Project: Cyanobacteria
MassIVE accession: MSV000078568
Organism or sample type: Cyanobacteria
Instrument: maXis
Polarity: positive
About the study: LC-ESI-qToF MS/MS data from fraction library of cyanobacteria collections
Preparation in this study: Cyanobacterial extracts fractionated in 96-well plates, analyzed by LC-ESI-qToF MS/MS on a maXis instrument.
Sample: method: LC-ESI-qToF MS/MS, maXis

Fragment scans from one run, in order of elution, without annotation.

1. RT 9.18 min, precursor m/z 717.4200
mz: 717.4183, 597.4705, 598.4763, 714.5262, 563.5054, 599.4757, 107.0907, 597.3266, 562.5071, 249.1463, 669.4163, 442.8719, 329.1204, 330.2949
RelativeIntensity: 100, 19, 8, 4, 4, 3, 3, 3, 3, 2, 2, 2, 2, 2

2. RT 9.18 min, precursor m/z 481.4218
mz: 481.4228, 479.4067, 441.1344, 135.1231, 397.0247, 348.2494, 478.8105, 146.0232, 292.9055, 442.1350, 325.8787, 121.1093, 317.1214, 285.2545
RelativeIntensity: 100, 61, 19, 9, 8, 8, 8, 7, 7, 7, 7, 7, 6, 6

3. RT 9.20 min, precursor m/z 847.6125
mz: 847.6122, 761.4395, 762.4487, 580.3189, 593.3351, 579.3055, 218.0708, 815.5979, 715.3918, 521.3046, 226.9496, 358.0030, 368.8886, 484.2300
RelativeIntensity: 100, 12, 7, 6, 5, 5, 4, 4, 4, 4, 4, 4, 4, 4

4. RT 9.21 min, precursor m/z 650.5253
mz: 650.5238, 428.3190, 580.5194, 647.4163, 634.3996, 614.4232, 635.4253, 490.7822, 583.4206, 142.9418, 229.2136, 410.3188, 429.3264, 105.0694
RelativeIntensity: 100, 17, 17, 15, 13, 11, 10, 9, 9, 9, 9, 9, 9, 8

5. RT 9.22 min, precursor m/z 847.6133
mz: 847.6107, 521.3053, 762.4600, 845.5894, 761.4478, 476.2480, 816.6483, 845.5184, 205.1221, 497.2847, 155.1044, 213.1579, 158.9627, 388.3041
RelativeIntensity: 100, 3, 2, 2, 2, 2, 2, 2, 1, 1, 1, 1, 1, 1

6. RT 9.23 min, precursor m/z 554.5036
mz: 554.5017, 552.4919, 536.3344, 550.4755, 315.2027, 111.0228, 261.2171, 331.2970, 145.0553, 534.3956, 263.1184, 397.2861, 137.0453, 134.0976
RelativeIntensity: 100, 7, 7, 7, 6, 6, 6, 6, 6, 6, 5, 5, 5, 5

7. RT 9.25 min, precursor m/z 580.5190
mz: 580.5180, 578.5042, 577.4819, 306.0860, 459.3954, 307.2536, 269.2230, 247.1550, 381.1451, 330.3017, 385.0832, 261.9897, 226.9532, 362.9274
RelativeIntensity: 100, 13, 9, 6, 5, 5, 5, 5, 5, 5, 5, 5, 4, 4

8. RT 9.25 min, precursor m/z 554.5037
mz: 554.5040, 552.4210, 552.4910, 284.2812, 97.0281, 282.2639, 237.1487, 244.2256, 443.1017, 133.9686, 508.8152, 421.8453, 483.4549, 518.8216
RelativeIntensity: 100, 15, 10, 9, 8, 7, 7, 6, 6, 6, 6, 6, 6, 6

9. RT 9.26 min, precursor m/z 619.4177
mz: 330.2875, 619.4193, 617.4235, 562.5109, 193.1421, 128.0753, 213.1348, 552.4865, 602.5370, 488.1751, 313.2729, 422.3993, 455.4961, 332.3050
RelativeIntensity: 100, 61, 48, 48, 28, 26, 25, 25, 21, 21, 19, 19, 19, 18

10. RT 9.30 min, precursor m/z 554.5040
mz: 554.5026, 552.4242, 552.4814, 551.4676, 497.2770, 339.2240, 168.1794, 226.9566, 293.2430, 511.6621, 111.0420, 404.9040, 552.3416, 504.7792
RelativeIntensity: 100, 47, 16, 9, 6, 6, 6, 6, 6, 6, 5, 5, 5, 5

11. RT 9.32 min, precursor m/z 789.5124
mz: 789.5117, 787.4965, 495.2929, 535.2965, 496.2969, 719.4421, 786.5045, 509.2712, 158.9604, 311.2526, 631.4916, 720.4154, 786.5760, 666.3863
RelativeIntensity: 100, 14, 12, 11, 5, 4, 3, 3, 3, 3, 3, 3, 3, 3

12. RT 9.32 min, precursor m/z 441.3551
mz: 441.3538, 386.2287, 395.2656, 111.0481, 329.2899, 353.2065, 439.3221, 106.0490, 362.8244, 406.3665, 307.8333, 353.3150, 385.3882, 160.0759
RelativeIntensity: 100, 4, 4, 4, 3, 3, 3, 3, 3, 3, 3, 3, 3, 3

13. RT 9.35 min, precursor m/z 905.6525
mz: 905.6505, 447.3393, 226.9580, 509.3230, 539.2376, 806.5007, 362.9315, 338.1759, 428.2220, 158.9629, 903.7208, 219.2068, 323.1930, 431.9120
RelativeIntensity: 100, 5, 4, 4, 4, 3, 3, 3, 3, 3, 3, 3, 3, 3

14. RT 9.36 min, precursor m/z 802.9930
mz: 719.4346, 759.4656, 495.2919, 760.4718, 718.4587, 677.4254, 787.4946, 720.4430, 717.4511, 679.4040, 678.4262, 623.3757, 567.3135, 637.3938
RelativeIntensity: 100, 88, 68, 61, 59, 51, 47, 44, 41, 36, 34, 34, 32, 31

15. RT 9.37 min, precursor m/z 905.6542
mz: 905.6521, 770.8409, 226.9500, 386.1540, 488.8789, 561.2682, 653.1247, 366.1374, 159.0807, 341.1725, 354.1906, 540.8934, 577.2327, 902.5334
RelativeIntensity: 100, 3, 3, 2, 2, 2, 2, 1, 1, 1, 1, 1, 1, 1

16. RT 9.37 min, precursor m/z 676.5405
mz: 676.5377, 674.5217, 443.4427, 428.3239, 407.4242, 452.2988, 674.4543, 159.1208, 274.0844, 422.3277, 428.2902, 429.3363, 446.1568, 133.1015
RelativeIntensity: 100, 22, 21, 17, 11, 10, 9, 8, 7, 7, 7, 7, 7, 7

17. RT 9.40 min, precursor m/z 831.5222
mz: 831.5208, 743.4336, 519.2972, 591.3062, 701.4191, 814.5264, 827.5437, 744.4396, 829.5079, 552.2990, 507.4037, 313.2775, 521.3000, 522.3041
RelativeIntensity: 100, 25, 15, 13, 11, 10, 10, 9, 9, 9, 8, 8, 8, 8

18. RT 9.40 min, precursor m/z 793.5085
mz: 793.5057, 790.5070, 789.5077, 791.5168, 425.1837, 495.2889, 496.3000, 719.4274, 720.4415, 529.3889, 791.4561, 691.4016, 375.2533, 557.3845
RelativeIntensity: 100, 35, 33, 22, 19, 17, 17, 16, 16, 14, 13, 13, 12, 12

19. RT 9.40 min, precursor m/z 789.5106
mz: 789.5129, 787.4920, 691.4041, 719.4309, 535.2785, 495.2972, 567.3112, 787.4241, 529.3975, 520.3160, 241.0654, 291.1927, 718.4255, 519.2875
RelativeIntensity: 100, 64, 30, 25, 21, 19, 19, 15, 14, 13, 12, 12, 12, 11

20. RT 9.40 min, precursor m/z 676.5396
mz: 676.5366, 428.3251, 429.3372, 674.5312, 673.4677, 341.2679, 97.0300, 606.3729, 674.9516, 280.2639, 467.3552, 545.3644, 264.0909, 410.3064
RelativeIntensity: 100, 12, 11, 7, 7, 7, 6, 6, 6, 5, 5, 5, 5, 5

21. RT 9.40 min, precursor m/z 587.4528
mz: 587.4443, 585.4095, 585.4649, 487.3044, 256.2675, 164.0949, 543.3259, 584.4489, 159.1182, 330.2811, 474.7678, 147.1198, 312.3187, 332.0544
RelativeIntensity: 100, 18, 10, 9, 8, 8, 7, 7, 7, 7, 6, 6, 6, 6

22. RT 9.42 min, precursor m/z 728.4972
mz: 728.4928, 726.5233, 433.1186, 726.0359, 291.2143, 726.5657, 328.1093, 710.0559, 244.1600, 360.2503, 335.2718, 360.7529, 415.3134, 505.1712
RelativeIntensity: 100, 10, 4, 3, 3, 3, 3, 3, 3, 3, 2, 2, 2, 2

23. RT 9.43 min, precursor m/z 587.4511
mz: 587.4464, 585.4371, 585.3985, 311.2549, 572.3698, 415.2404, 584.5154, 313.2777, 355.4049, 543.3907, 537.8267, 465.9663, 494.3947, 331.9927
RelativeIntensity: 100, 11, 9, 8, 7, 7, 7, 6, 6, 6, 6, 6, 6, 5

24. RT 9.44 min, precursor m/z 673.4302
mz: 673.4276, 162.0590, 139.1103, 426.3205, 253.8771, 389.2417, 346.2761, 507.2893, 161.0926, 428.3282, 653.4395, 607.5103, 669.9451, 671.5452
RelativeIntensity: 100, 95, 92, 92, 91, 91, 83, 83, 81, 78, 75, 72, 72, 72

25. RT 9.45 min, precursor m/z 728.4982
mz: 728.4951, 726.0274, 726.5314, 331.2348, 718.0113, 266.0218, 664.4332, 580.2288, 606.2789, 267.1591, 273.1784, 418.2954, 725.5114, 390.8568
RelativeIntensity: 100, 4, 2, 2, 2, 2, 2, 2, 2, 2, 2, 2, 2, 2

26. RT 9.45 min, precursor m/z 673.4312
mz: 428.3238, 410.3081, 671.4583, 673.4331, 200.1242, 261.2616, 171.1131, 172.1117, 347.2942, 201.0770, 371.7141, 399.8836, 626.2170, 250.0100
RelativeIntensity: 100, 83, 64, 56, 41, 41, 36, 34, 34, 34, 34, 32, 32, 30

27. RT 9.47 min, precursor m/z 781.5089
mz: 781.5070, 373.1095, 385.1785, 301.0886, 567.3143, 495.2924, 429.1738, 315.1046, 311.2599, 317.0849, 496.2929, 483.2207, 568.3132, 763.4940
RelativeIntensity: 100, 13, 10, 9, 8, 6, 5, 5, 4, 4, 4, 4, 3, 3

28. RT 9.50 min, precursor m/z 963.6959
mz: 963.6964, 831.5186, 560.1648, 433.3808, 662.0301, 594.3227, 875.3574, 233.0925, 561.3761, 578.3105, 362.9261, 783.5250, 792.5370, 951.2301
RelativeIntensity: 100, 15, 11, 9, 9, 9, 9, 8, 8, 8, 8, 8, 8, 8

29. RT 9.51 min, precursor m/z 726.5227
mz: 726.5259, 724.5145, 712.5348, 422.9820, 659.9474, 249.2179, 456.3073, 649.8373, 232.0909, 289.0785, 505.1667, 594.5071, 389.2653, 139.1124
RelativeIntensity: 100, 83, 70, 56, 53, 52, 52, 52, 49, 48, 48, 48, 46, 44

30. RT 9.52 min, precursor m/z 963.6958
mz: 963.6911, 831.5184, 247.1955, 281.0609, 517.1905, 831.4521, 489.2000, 294.9420, 960.5777, 432.1223, 375.2380, 440.1443, 539.2373, 653.3745
RelativeIntensity: 100, 10, 8, 8, 8, 8, 7, 7, 7, 7, 7, 7, 7, 7

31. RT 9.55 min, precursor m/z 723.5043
mz: 723.5133, 564.5248, 273.1859, 109.0272, 311.2618, 593.3904, 565.5286, 345.2435, 456.2803, 463.3503, 245.1287, 720.5625, 157.1214, 215.1475
RelativeIntensity: 100, 89, 76, 66, 62, 57, 49, 48, 46, 46, 44, 43, 43, 43

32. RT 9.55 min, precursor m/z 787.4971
mz: 787.4977, 337.2731, 495.2916, 531.4055, 533.2693, 784.5101, 175.1571, 355.2144, 351.2195, 784.6877, 571.4337, 496.2935, 301.1721, 349.2399
RelativeIntensity: 100, 22, 21, 17, 14, 13, 13, 12, 12, 11, 11, 10, 9, 9

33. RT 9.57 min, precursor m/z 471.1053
mz: 471.1069, 172.1153, 468.5420, 116.0520, 288.0314, 111.1217, 415.2496, 467.5366, 346.1840, 157.1016, 99.0562, 174.1079, 423.2823, 130.8543
RelativeIntensity: 100, 19, 7, 5, 3, 3, 3, 3, 2, 2, 2, 2, 2, 2

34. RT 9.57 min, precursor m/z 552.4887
mz: 552.4873, 550.4702, 294.2562, 549.3615, 149.1296, 182.0864, 295.2550, 546.9570, 223.2122, 321.9317, 455.3697, 269.1779, 327.3070, 393.3060
RelativeIntensity: 100, 36, 20, 13, 10, 9, 9, 9, 8, 8, 8, 8, 8, 8

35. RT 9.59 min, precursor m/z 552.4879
mz: 552.4894, 550.4719, 294.2566, 200.0744, 162.0950, 133.0982, 482.2925, 203.1803, 175.1460, 264.2793, 139.1131, 398.1043, 549.7999, 215.1156
RelativeIntensity: 100, 51, 9, 7, 6, 6, 6, 5, 5, 5, 5, 5, 5, 5

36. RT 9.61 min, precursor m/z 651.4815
mz: 651.4811, 648.4362, 566.2870, 549.2842, 475.4142, 635.4114, 648.9465, 465.2221, 635.2829, 649.4489, 621.3945, 648.5601, 576.2632, 594.2708
RelativeIntensity: 100, 6, 5, 3, 2, 2, 2, 2, 2, 2, 2, 2, 2, 2

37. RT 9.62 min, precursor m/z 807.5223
mz: 807.5201, 805.4938, 804.5860, 790.5163, 607.3466, 705.4147, 593.3273, 580.3235, 521.3170, 495.2994, 385.1798, 717.4646, 791.5271, 185.0431
RelativeIntensity: 100, 48, 23, 21, 19, 18, 17, 17, 16, 13, 13, 12, 12, 12

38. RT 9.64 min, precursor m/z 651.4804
mz: 651.4800, 229.1413, 635.4087, 475.4087, 129.0570, 562.5139, 649.4417, 407.2764, 648.4380, 448.3121, 599.3881, 636.4331, 635.2831, 635.3283
RelativeIntensity: 100, 15, 14, 11, 9, 8, 7, 7, 7, 6, 6, 6, 6, 6

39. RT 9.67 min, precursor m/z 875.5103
mz: 807.5219, 829.5031, 561.2963, 808.5306, 809.5148, 521.3123, 580.3286, 830.5017, 299.0737, 259.0796, 471.1033, 562.3002, 301.0964, 509.2672
RelativeIntensity: 100, 37, 29, 23, 22, 22, 21, 19, 18, 18, 17, 17, 16, 15

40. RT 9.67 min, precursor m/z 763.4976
mz: 763.4963, 761.4380, 325.2319, 635.4061, 727.4777, 522.5973, 226.9500, 731.5108, 229.1423, 503.3122, 728.4852, 145.1056, 726.5869, 487.2891
RelativeIntensity: 100, 47, 16, 15, 14, 13, 11, 11, 11, 11, 10, 10, 10, 9

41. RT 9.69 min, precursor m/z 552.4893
mz: 552.4884, 550.4719, 330.2903, 331.2934, 294.2541, 282.2561, 133.1015, 161.1306, 499.7065, 332.2961, 164.1511, 177.1706, 549.4500, 550.6296
RelativeIntensity: 100, 7, 4, 3, 2, 2, 2, 1, 1, 1, 1, 1, 1, 1

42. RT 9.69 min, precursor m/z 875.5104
mz: 807.5190, 829.4995, 299.0718, 808.5208, 809.5278, 580.3170, 561.3018, 521.3147, 527.2811, 385.1861, 830.5056, 485.3555, 373.1121, 301.0881
RelativeIntensity: 100, 55, 39, 33, 32, 32, 25, 20, 19, 18, 18, 15, 14, 13

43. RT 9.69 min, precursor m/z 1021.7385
mz: 1021.7393, 522.5910, 257.1254, 601.4088, 835.3940, 273.2546, 608.4824, 473.3250, 626.2652, 710.3535, 955.5511, 1004.5397, 257.0712, 479.4044
RelativeIntensity: 100, 10, 9, 8, 8, 8, 8, 8, 7, 7, 7, 7, 7, 7

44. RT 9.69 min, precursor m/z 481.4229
mz: 481.4226, 479.4119, 441.1378, 439.1360, 234.0417, 462.2407, 402.3838, 140.9545, 465.3525, 107.0844, 313.2658, 479.3237, 116.0551, 225.0979
RelativeIntensity: 100, 26, 9, 8, 6, 6, 5, 5, 5, 5, 5, 5, 5, 5

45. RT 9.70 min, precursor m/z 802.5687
mz: 521.3082, 593.3278, 385.1833, 301.0912, 485.3564, 373.1110, 789.5074, 469.2012, 621.3577, 429.1722, 523.2490, 315.1005, 607.3437, 309.2393
RelativeIntensity: 100, 87, 76, 58, 52, 48, 39, 39, 37, 36, 36, 32, 29, 28

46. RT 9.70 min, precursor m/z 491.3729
mz: 491.3708, 489.3502, 217.0842, 200.9645, 411.7278, 473.3532, 213.1426, 137.1315, 242.2751, 288.9298, 269.2261, 287.1227, 346.1386, 329.8495
RelativeIntensity: 100, 42, 35, 34, 34, 29, 28, 27, 27, 27, 27, 26, 26, 25

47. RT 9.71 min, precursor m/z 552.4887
mz: 552.4874, 550.4719, 330.2890, 282.2545, 175.1464, 331.2906, 147.1137, 119.0828, 307.1454, 294.2527, 534.4968, 311.2953, 482.4232, 185.1388
RelativeIntensity: 100, 10, 3, 2, 2, 2, 1, 1, 1, 1, 1, 1, 1, 1

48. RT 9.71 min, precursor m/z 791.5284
mz: 791.5280, 511.2811, 521.3074, 758.0164, 757.5077, 512.2924, 522.3138, 495.2857, 309.2395, 243.0814, 553.4915, 546.3087, 757.5491, 759.0179
RelativeIntensity: 100, 16, 13, 9, 6, 5, 4, 4, 4, 4, 4, 4, 4, 3

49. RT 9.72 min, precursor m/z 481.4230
mz: 481.4205, 479.4029, 177.0321, 399.3354, 337.7255, 142.9988, 297.1920, 439.1345, 194.9302, 157.0912, 270.3147, 437.2763, 109.1039, 238.1243
RelativeIntensity: 100, 12, 9, 9, 9, 8, 8, 8, 8, 7, 7, 7, 6, 6

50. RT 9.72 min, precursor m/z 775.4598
mz: 775.4606, 655.5103, 522.5864, 449.1174, 313.2675, 495.1555, 405.2354, 656.5168, 580.1772, 564.5547, 423.1829, 431.0959, 443.1685, 773.6356
RelativeIntensity: 100, 28, 21, 12, 11, 11, 11, 9, 9, 9, 9, 8, 8, 8

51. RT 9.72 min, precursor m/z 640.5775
mz: 640.5796, 638.5219, 454.3413, 370.2816, 419.3185, 107.9677, 224.0867, 301.1129, 310.2436, 620.5663, 638.4458, 176.1540, 226.9505, 241.1251
RelativeIntensity: 100, 33, 10, 10, 9, 9, 9, 9, 9, 9, 9, 8, 8, 8

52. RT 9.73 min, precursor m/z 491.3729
mz: 491.3750, 489.8006, 270.3201, 163.1505, 349.2635, 101.0267, 229.0749, 217.1252, 426.9005, 217.0343, 383.2106, 242.2761, 420.2769, 489.3346
RelativeIntensity: 100, 50, 45, 43, 42, 35, 34, 32, 30, 26, 26, 25, 25, 20

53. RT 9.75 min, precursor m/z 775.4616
mz: 775.4610, 656.5186, 655.5031, 773.5252, 600.4629, 449.1253, 142.9347, 341.0846, 511.2833, 772.5756, 338.3479, 471.2666, 773.4088, 289.1805
RelativeIntensity: 100, 17, 15, 10, 10, 9, 7, 7, 7, 7, 7, 7, 7, 6

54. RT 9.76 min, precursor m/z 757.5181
mz: 757.5167, 755.0459, 755.5502, 674.5275, 557.3712, 206.1383, 313.2061, 728.5903, 749.4095, 674.5958, 264.2271, 699.5054, 442.3146, 697.4014
RelativeIntensity: 100, 4, 3, 3, 3, 2, 2, 2, 2, 2, 2, 2, 2, 2

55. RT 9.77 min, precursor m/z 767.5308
mz: 311.2572, 229.1426, 505.3871, 587.4678, 465.3582, 491.3700, 605.4770, 588.4678, 337.2727, 312.2612, 506.3921, 767.5313, 177.1258, 351.2477
RelativeIntensity: 100, 73, 57, 55, 46, 29, 29, 29, 28, 27, 24, 22, 19, 19

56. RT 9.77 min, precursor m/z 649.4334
mz: 646.4845, 647.4303, 473.3981, 562.5115, 474.3997, 635.4146, 369.2576, 645.4884, 475.4093, 229.1458, 131.0841, 503.2480, 600.3896, 550.4012
RelativeIntensity: 100, 66, 61, 47, 45, 44, 41, 39, 36, 35, 31, 30, 30, 30

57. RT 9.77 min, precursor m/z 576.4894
mz: 576.4892, 330.2881, 561.4619, 574.4681, 306.2533, 177.1806, 555.5073, 299.2442, 308.2682, 574.8399, 159.1210, 265.1306, 541.4653, 306.2812
RelativeIntensity: 100, 12, 7, 6, 5, 5, 5, 5, 5, 5, 4, 4, 4, 4

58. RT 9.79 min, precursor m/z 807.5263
mz: 807.5241, 705.4187, 706.4203, 719.4322, 789.5104, 495.2910, 720.4357, 567.3134, 790.5158, 638.3995, 521.3083, 805.4981, 707.4225, 425.1774
RelativeIntensity: 100, 24, 10, 8, 6, 4, 4, 3, 3, 2, 2, 2, 2, 2

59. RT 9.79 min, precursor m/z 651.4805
mz: 651.4781, 635.4172, 636.4203, 649.4489, 229.1406, 617.4016, 475.4084, 337.2751, 570.3768, 474.8243, 491.3691, 483.3234, 648.4893, 147.0855
RelativeIntensity: 100, 49, 21, 16, 15, 11, 10, 9, 8, 8, 8, 7, 7, 7

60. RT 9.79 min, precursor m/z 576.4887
mz: 576.4898, 330.2869, 314.2635, 328.2610, 331.2933, 574.4031, 329.3220, 540.3611, 160.1266, 173.1319, 507.4869, 541.3516, 317.2058, 374.1824
RelativeIntensity: 100, 17, 8, 8, 8, 8, 6, 6, 6, 6, 6, 6, 6, 6

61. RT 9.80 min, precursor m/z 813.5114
mz: 809.5278, 810.5350, 813.5096, 811.5484, 707.4201, 721.4366, 792.5195, 522.3010, 471.2012, 498.3193, 706.4286, 521.3029, 335.2538, 555.3071
RelativeIntensity: 100, 49, 43, 29, 24, 23, 16, 13, 11, 11, 11, 9, 9, 9

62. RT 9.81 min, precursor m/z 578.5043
mz: 578.5039, 576.4885, 147.1171, 330.2906, 509.4556, 576.3969, 575.4095, 331.2901, 306.2571, 215.1798, 308.2724, 325.2404, 445.2538, 249.2183
RelativeIntensity: 100, 70, 8, 8, 8, 7, 5, 5, 5, 5, 5, 4, 4, 4

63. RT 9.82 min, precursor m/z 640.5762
mz: 640.5753, 638.5270, 599.4273, 529.3791, 330.2910, 162.9931, 599.5317, 374.1982, 550.4480, 607.5800, 367.2583, 395.2457, 479.3827, 638.4176
RelativeIntensity: 100, 33, 16, 10, 9, 8, 8, 8, 8, 8, 7, 7, 7, 7

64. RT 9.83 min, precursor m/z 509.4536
mz: 509.4534, 507.4303, 491.3692, 473.3618, 205.1138, 174.1366, 175.1519, 455.2163, 507.0933, 436.8484, 483.8232, 504.5374, 506.3708, 117.0695
RelativeIntensity: 100, 7, 2, 1, 1, 1, 1, 1, 1, 1, 1, 1, 1, 1

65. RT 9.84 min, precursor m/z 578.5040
mz: 578.5023, 576.4897, 509.4482, 320.2693, 330.2959, 328.2867, 576.3910, 263.9718, 559.4221, 445.3359, 332.3090, 123.1163, 190.0897, 510.4844
RelativeIntensity: 100, 56, 14, 14, 8, 6, 6, 5, 5, 5, 4, 4, 4, 4

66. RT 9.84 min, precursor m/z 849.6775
mz: 849.6768, 847.5107, 260.8798, 335.1815, 791.6202, 365.2321, 383.1683, 758.5476, 781.5104, 457.2016, 429.1741, 536.3224, 540.2926, 791.5417
RelativeIntensity: 100, 8, 8, 8, 8, 8, 7, 7, 7, 7, 7, 7, 7, 7

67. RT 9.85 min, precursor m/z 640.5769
mz: 640.5765, 638.5263, 388.2986, 599.4254, 371.1746, 600.4279, 637.4246, 469.4194, 466.4358, 552.4861, 626.9637, 161.1309, 99.0521, 290.1461
RelativeIntensity: 100, 32, 16, 14, 12, 12, 12, 10, 9, 9, 9, 9, 9, 9

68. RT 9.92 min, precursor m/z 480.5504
mz: 480.5489, 477.3865, 478.4016, 477.9695, 174.9410, 140.1428, 228.2652, 338.2744, 466.3663, 439.1369, 416.1416, 435.3889, 281.2779, 334.1578
RelativeIntensity: 100, 28, 18, 16, 12, 10, 10, 10, 10, 10, 10, 10, 9, 9

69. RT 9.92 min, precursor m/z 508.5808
mz: 508.5774, 505.4205, 161.1407, 226.9441, 229.1502, 506.4754, 213.1957, 506.5443, 133.0854, 466.2889, 315.1780, 227.1870, 466.1858, 282.2835
RelativeIntensity: 100, 13, 11, 11, 10, 10, 9, 9, 9, 9, 9, 8, 8, 8

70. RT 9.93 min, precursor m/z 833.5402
mz: 833.5394, 745.4498, 521.3066, 746.4526, 593.3279, 815.5298, 664.4158, 649.3943, 816.5272, 580.3218, 594.3316, 607.3431, 747.4536, 373.1093
RelativeIntensity: 100, 17, 8, 6, 5, 5, 3, 3, 3, 3, 3, 2, 2, 2

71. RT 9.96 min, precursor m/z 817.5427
mz: 817.5417, 521.3065, 537.3017, 815.5209, 538.3146, 578.4899, 814.6028, 522.3180, 814.6425, 445.1567, 145.1008, 631.4208, 217.1252, 747.4432
RelativeIntensity: 100, 21, 12, 11, 10, 8, 7, 7, 7, 6, 6, 6, 6, 6

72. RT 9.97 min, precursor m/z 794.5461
mz: 790.5115, 791.5229, 792.5269, 229.1428, 613.4777, 496.2966, 495.2837, 491.3709, 337.2726, 532.4053, 679.4068, 531.3981, 227.1279, 317.2014
RelativeIntensity: 100, 79, 63, 36, 28, 27, 26, 22, 22, 22, 22, 21, 20, 17

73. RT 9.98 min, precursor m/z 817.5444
mz: 817.5417, 537.2993, 521.3105, 538.3049, 815.5252, 522.3135, 226.9529, 814.6032, 684.4105, 748.9397, 315.1035, 519.2834, 304.1179, 578.5059
RelativeIntensity: 100, 11, 8, 7, 6, 4, 4, 3, 3, 3, 3, 3, 3, 2

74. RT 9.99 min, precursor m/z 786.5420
mz: 786.5443, 495.2895, 783.5268, 535.2932, 313.2715, 605.4728, 587.4595, 311.2538, 496.2936, 784.6487, 784.5291, 783.6386, 324.2021, 340.7274
RelativeIntensity: 100, 96, 56, 41, 40, 31, 28, 27, 26, 26, 25, 25, 22, 21

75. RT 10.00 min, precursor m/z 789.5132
mz: 789.5101, 787.0336, 786.5367, 787.5396, 495.2906, 631.4816, 229.1423, 337.2717, 491.3690, 613.4745, 496.2999, 552.4889, 531.4041, 536.2828
RelativeIntensity: 100, 15, 13, 11, 7, 7, 4, 3, 3, 3, 3, 3, 2, 2

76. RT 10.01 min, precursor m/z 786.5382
mz: 786.5348, 495.2950, 226.9543, 782.6725, 784.0590, 784.6475, 467.3782, 313.2685, 783.6292, 587.4755, 605.4794, 784.5302, 223.1399, 784.6346
RelativeIntensity: 100, 37, 33, 29, 28, 26, 24, 22, 22, 20, 19, 19, 18, 17

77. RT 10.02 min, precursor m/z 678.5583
mz: 678.5540, 676.5427, 428.3226, 466.5201, 410.3188, 607.4850, 254.8767, 402.0876, 642.3341, 397.0668, 491.3895, 405.1321, 278.1384, 481.4215
RelativeIntensity: 100, 24, 16, 14, 12, 10, 10, 10, 10, 10, 10, 9, 9, 9

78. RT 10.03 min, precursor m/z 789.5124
mz: 789.5107, 786.5383, 787.5410, 787.0343, 509.2701, 495.2974, 497.3024, 311.2594, 535.2859, 161.1305, 537.2988, 631.4883, 317.2077, 758.5183
RelativeIntensity: 100, 79, 52, 50, 18, 17, 13, 12, 11, 10, 10, 9, 9, 8

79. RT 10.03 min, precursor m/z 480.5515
mz: 480.5448, 279.1819, 177.1008, 478.7744, 435.4507, 191.2050, 270.3341, 439.1356, 477.4018, 256.2993, 243.2900, 477.4819, 242.2914, 403.2263
RelativeIntensity: 100, 12, 11, 11, 10, 10, 10, 10, 9, 9, 8, 8, 8, 8

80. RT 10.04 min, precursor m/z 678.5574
mz: 678.5555, 676.5419, 675.4825, 401.0935, 675.5358, 644.4399, 428.3246, 664.4352, 322.2520, 320.8601, 308.2099, 439.2050, 607.4660, 593.8666
RelativeIntensity: 100, 26, 21, 11, 10, 10, 9, 9, 9, 9, 9, 9, 9, 9

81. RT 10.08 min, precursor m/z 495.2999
mz: 495.2984, 493.4204, 226.9512, 492.5530, 362.9211, 242.2797, 211.1370, 493.3445, 447.7759, 493.5139, 92.0663, 430.0678, 492.4092, 159.0728
RelativeIntensity: 100, 19, 5, 1, 1, 1, 1, 1, 1, 1, 1, 1, 1, 1

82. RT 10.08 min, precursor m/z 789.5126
mz: 789.5096, 787.0395, 786.5341, 787.5395, 495.2908, 496.2947, 317.2100, 237.2219, 535.2808, 277.2148, 229.1468, 521.3113, 757.5093, 318.2050
RelativeIntensity: 100, 60, 58, 37, 20, 7, 6, 5, 5, 4, 3, 3, 3, 3

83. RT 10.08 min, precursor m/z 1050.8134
mz: 578.5032, 579.5049, 580.5105, 576.4868, 577.4893, 581.5130, 1008.4590
RelativeIntensity: 100, 44, 12, 10, 4, 3, 2

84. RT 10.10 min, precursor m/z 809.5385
mz: 809.5356, 807.5196, 567.3135, 495.2934, 373.1089, 705.4102, 413.2118, 315.1065, 485.2337, 568.3169, 623.3700, 677.3817, 581.3237, 679.4116
RelativeIntensity: 100, 40, 16, 8, 6, 5, 5, 5, 3, 3, 3, 3, 3, 3

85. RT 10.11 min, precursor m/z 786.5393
mz: 786.5370, 495.2841, 784.0569, 317.2091, 784.5361, 451.3705, 783.5189, 783.6559, 226.9532, 279.2320, 452.3850, 313.2644, 587.4747, 757.8500
RelativeIntensity: 100, 8, 5, 4, 3, 3, 3, 3, 3, 3, 2, 2, 2, 2

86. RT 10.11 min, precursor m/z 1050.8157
mz: 578.5029, 579.5079, 580.5088, 576.4849, 577.4871, 200.9531, 226.9511, 1050.8247, 581.5164, 293.0923, 511.1250, 611.7612, 719.8428, 211.1517
RelativeIntensity: 100, 53, 10, 8, 5, 4, 4, 3, 3, 3, 3, 3, 3, 2

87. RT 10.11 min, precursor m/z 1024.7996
mz: 552.4877, 553.4871, 554.4932, 550.4705, 578.5030, 555.5035, 226.9480, 452.3790, 696.3549, 839.4945, 979.8077, 579.4963, 494.5736, 205.0935
RelativeIntensity: 100, 41, 10, 5, 5, 4, 4, 4, 4, 4, 4, 4, 3, 3

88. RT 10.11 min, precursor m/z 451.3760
mz: 451.3752, 413.2686, 125.1393, 309.2802, 347.1834, 433.4099, 111.1130, 185.1902, 340.3383, 301.1473, 395.1344, 395.1779, 198.1977, 283.1736
RelativeIntensity: 100, 18, 8, 8, 7, 7, 6, 6, 6, 6, 6, 6, 6, 6

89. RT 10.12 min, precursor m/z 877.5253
mz: 451.3721, 452.3786, 809.5359, 807.5148, 810.5357, 299.0774, 495.2961, 567.3204, 552.4848, 413.2118, 535.2891, 226.9631, 638.3814, 497.2224
RelativeIntensity: 100, 40, 39, 34, 24, 18, 18, 18, 16, 15, 15, 14, 14, 13

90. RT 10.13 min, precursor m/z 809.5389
mz: 809.5387, 707.4332, 807.5230, 708.4387, 495.2926, 567.3140, 705.4324, 679.4048, 709.4380, 496.2946, 623.3782, 791.5377, 415.1541, 568.3212
RelativeIntensity: 100, 48, 42, 26, 24, 16, 16, 13, 13, 8, 8, 7, 7, 7

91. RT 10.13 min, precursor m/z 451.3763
mz: 451.3761, 448.3626, 415.8251, 198.1194, 395.3445, 237.2560, 184.8925, 378.2670, 449.2058, 330.2872, 149.1348, 175.1570, 281.2379, 368.2695
RelativeIntensity: 100, 12, 9, 8, 8, 8, 7, 7, 7, 6, 6, 6, 6, 6
